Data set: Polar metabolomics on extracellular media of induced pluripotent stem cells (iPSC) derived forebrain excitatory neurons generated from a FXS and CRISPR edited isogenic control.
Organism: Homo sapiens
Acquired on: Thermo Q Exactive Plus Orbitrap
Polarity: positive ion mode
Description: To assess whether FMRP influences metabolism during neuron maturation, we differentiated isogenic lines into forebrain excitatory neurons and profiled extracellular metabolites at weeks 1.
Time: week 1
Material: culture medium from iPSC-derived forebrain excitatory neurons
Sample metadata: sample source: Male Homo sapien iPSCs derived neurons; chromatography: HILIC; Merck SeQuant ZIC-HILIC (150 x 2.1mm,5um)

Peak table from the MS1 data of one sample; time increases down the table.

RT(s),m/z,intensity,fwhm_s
136,458.143,1.3e5,10
136,154.053,1.2e5,7
136,682.234,9.4e4,10
136,169.086,8.2e4,13
136,334.295,6.2e4,9
136,147.080,6.0e4,19
136,74.605,4.6e4,11
138,236.128,3.6e5,7
138,272.258,1.3e5,10
138,703.213,9.2e4,11
138,133.101,6.5e4,69
138,88.112,4.0e4,7
139,120.081,3.0e5,11
139,230.248,2.6e5,10
139,983.242,2.6e5,17
139,166.086,2.3e5,11
139,174.128,1.2e5,163
139,486.138,5.8e4,9
139,283.165,5.0e4,36
139,149.096,4.6e4,7
141,244.191,2.9e5,9
141,442.112,2.8e5,9
141,223.119,1.0e5,12
141,476.306,9.5e4,9
141,176.035,8.5e4,22
141,142.123,6.4e4,111
141,198.185,4.9e4,6
141,318.119,3.5e4,9
142,304.248,2.6e5,10
142,778.284,2.1e5,9
142,241.154,1.6e5,94
142,432.280,1.3e5,11
142,202.144,1.2e5,9
142,287.081,8.5e4,7
142,262.238,6.9e4,7
142,279.170,6.9e4,13
142,156.138,6.6e4,19
142,172.112,5.7e4,7
144,239.106,3.4e5,10
144,869.237,1.9e5,9
144,891.219,1.7e5,7
144,388.254,1.7e5,9
144,800.266,1.4e5,7
144,240.232,1.4e5,9
144,347.103,1.2e5,10
144,172.133,1.2e5,94
144,354.205,1.1e5,6
145,799.195,2.3e5,6
145,344.228,2.3e5,9
145,152.071,2.1e5,10
145,165.031,1.8e5,7
145,245.186,1.1e5,13
145,214.144,7.9e4,121
145,265.112,6.7e4,17
145,232.083,5.2e4,19
146,187.116,7.4e4,7
146,327.201,5.8e4,6
146,388.342,3.4e4,11
148,154.053,2.7e5,14
148,300.202,2.2e5,7
148,283.175,2.2e5,7
148,567.163,1.6e5,12
148,125.082,1.5e5,20
148,188.071,1.4e5,10
148,182.048,1.4e5,9
148,142.086,1.3e5,63
148,284.197,1.3e5,13
148,198.112,1.2e5,17
148,313.176,1.2e5,70
148,468.128,1.2e5,9
148,226.012,1.1e5,9
148,265.154,9.1e4,9
148,282.137,9.1e4,33
148,320.135,8.5e4,42
148,159.092,7.4e4,6
148,196.119,7.0e4,9
148,305.157,5.5e4,7
148,318.077,5.1e4,13
148,460.159,4.7e4,12
148,234.185,4.4e4,16
149,306.264,3.4e5,7
149,193.134,3.2e5,165
149,231.170,2.0e5,7
149,158.118,1.8e5,113
149,261.121,1.8e5,9
149,302.196,1.4e5,6
149,234.206,1.3e5,6
149,222.112,1.3e5,13
149,138.091,1.2e5,13
149,163.123,1.2e5,9
149,201.160,1.1e5,47
149,174.149,1.1e5,20
149,212.128,1.0e5,20
149,215.978,1.0e5,12
149,265.129,1.0e5,6
149,185.201,8.2e4,24
149,256.175,8.2e4,9
149,200.128,7.6e4,22
149,188.128,7.5e4,26
149,154.123,6.0e4,17
149,152.107,5.6e4,27
149,170.118,4.9e4,19
149,201.113,4.8e4,9
149,132.089,3.3e4,17
151,113.071,4.0e5,16
151,107.061,3.9e5,153
151,178.072,2.3e5,115
151,244.059,1.6e5,47
151,146.980,1.4e5,9
151,211.180,1.3e5,43
151,108.081,1.1e5,16
151,206.096,1.0e5,6
151,165.102,7.5e4,76
151,210.112,7.1e4,60
151,144.138,7.1e4,27
151,202.072,7.0e4,72
151,242.175,7.0e4,9
151,156.102,7.0e4,39
151,140.107,6.4e4,52
151,133.086,6.3e4,14
151,72.045,5.4e4,17
151,187.144,5.3e4,9
151,132.081,4.9e4,20
151,216.159,4.2e4,14
152,563.222,2.5e5,12
152,283.112,2.1e5,10
152,178.114,6.1e4,12
152,281.106,6.0e4,23
152,208.133,5.2e4,20
152,214.108,5.1e4,24
152,229.155,4.8e4,19
152,302.125,3.8e4,20
152,104.037,3.8e4,12
154,160.097,6.1e4,85
154,116.082,5.7e4,9
154,236.073,5.6e4,19
154,416.373,5.3e4,30
154,106.065,3.7e4,9
155,136.087,3.6e5,24
155,202.180,3.1e5,149
155,137.082,2.9e5,35
155,156.991,2.2e5,6
155,106.087,1.7e5,39
155,155.118,1.7e5,36
155,214.099,1.1e5,65
155,168.077,1.0e5,36
155,118.091,1.0e5,45
155,167.118,8.8e4,37
155,212.106,8.0e4,65
155,157.988,7.2e4,9
155,252.123,7.1e4,14
155,206.154,6.8e4,62
155,208.181,6.3e4,49
155,168.102,5.9e4,24
155,139.988,5.0e4,22
155,180.088,4.3e4,10
157,96.081,1.2e5,11
157,195.088,1.2e5,66
157,217.104,9.4e4,20
157,144.048,8.7e4,11
157,118.082,8.2e4,20
157,184.108,8.0e4,26
157,182.129,5.9e4,24
157,248.078,5.1e4,27
158,222.116,1.6e5,33
158,478.079,1.4e5,49
158,844.162,1.2e5,49
158,373.099,1.1e5,32
158,634.174,7.1e4,52
158,115.089,4.5e4,14
158,194.137,4.4e4,6
158,178.086,4.3e4,13
158,197.092,4.1e4,11
159,173.071,3.1e5,13
159,212.084,9.9e4,49
159,206.067,7.1e4,35
159,187.098,6.0e4,98
159,183.088,5.9e4,32
159,96.064,5.5e4,13
159,204.124,5.3e4,49
159,198.124,5.0e4,9
159,217.154,4.3e4,26
161,267.145,3.8e5,24
161,160.076,3.7e5,11
161,280.121,3.0e5,66
161,216.066,1.5e5,29
161,170.065,1.2e5,36
161,137.071,1.2e5,27
161,123.067,1.0e5,53
161,136.056,8.0e4,7
161,170.081,6.0e4,37
161,100.040,5.6e4,45
161,122.060,4.6e4,71
162,821.177,4.1e5,43
162,159.113,2.3e5,199
162,100.024,1.8e5,43
162,125.082,1.8e5,20
162,198.080,1.7e5,20
162,400.176,5.8e4,24
162,212.176,4.9e4,20
